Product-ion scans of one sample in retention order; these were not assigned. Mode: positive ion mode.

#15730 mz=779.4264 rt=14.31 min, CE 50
- dominant (50-100%): 744.6990, 719.4560, 493.5334, 243.2858, 110.0716, 84.0809

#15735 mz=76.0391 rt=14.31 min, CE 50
- dominant (50-100%): 68.6152

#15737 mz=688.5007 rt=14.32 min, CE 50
- dominant (50-100%): 446.9810, 332.1064, 150.0771, 110.0709, 86.0964, 84.0809

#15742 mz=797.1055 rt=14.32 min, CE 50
- dominant (50-100%): 655.3610, 654.3603, 553.3076

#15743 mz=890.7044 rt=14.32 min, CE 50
- dominant (50-100%): 888.9521, 767.4474, 655.3568, 654.3612, 553.3143
- major (20-50%): 869.4988, 866.5125, 864.4861, 839.4321, 772.4162, 749.4611, 620.8655, 528.2949, 467.1839, 450.2786

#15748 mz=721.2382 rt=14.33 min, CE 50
- dominant (50-100%): 716.7343, 698.7529, 664.5136, 627.1312, 574.8286, 527.6326, 508.8848, 483.7372, 467.5870, 421.3330, 412.5866, 409.3286, 401.5013

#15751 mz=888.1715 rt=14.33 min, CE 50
- dominant (50-100%): 414.2137, 208.8308, 110.0721, 106.0023

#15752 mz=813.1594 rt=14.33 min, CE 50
- dominant (50-100%): 110.0715
- major (20-50%): 739.7227, 498.9189, 346.9945

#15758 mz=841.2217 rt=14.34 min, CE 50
- dominant (50-100%): 767.4393, 654.3597
- major (20-50%): 821.4476, 820.4792, 693.3843, 636.8499, 607.3535, 553.3102, 524.2488, 467.1888, 445.2087, 400.1633

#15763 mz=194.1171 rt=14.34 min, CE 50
- dominant (50-100%): 135.0437
- major (20-50%): 194.1174, 107.0490, 58.0652

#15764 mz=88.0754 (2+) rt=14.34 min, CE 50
- dominant (50-100%): 88.0755
- major (20-50%): 70.0650, 43.0178
- minor (5-20%): 102.4623, 73.7080, 69.7740, 57.9713, 55.5308, 46.6248, 42.6644

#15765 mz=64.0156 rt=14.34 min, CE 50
- dominant (50-100%): 53.8514, 48.3948, 44.4735, 40.6613

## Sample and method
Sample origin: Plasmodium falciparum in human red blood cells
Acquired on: Thermo Orbitrap Exploris 240
Health: infected
Treatment: vehicle (DMSO)
Material: red blood cells
Time: 8 h
Strain: PfD7-GFP
Sample: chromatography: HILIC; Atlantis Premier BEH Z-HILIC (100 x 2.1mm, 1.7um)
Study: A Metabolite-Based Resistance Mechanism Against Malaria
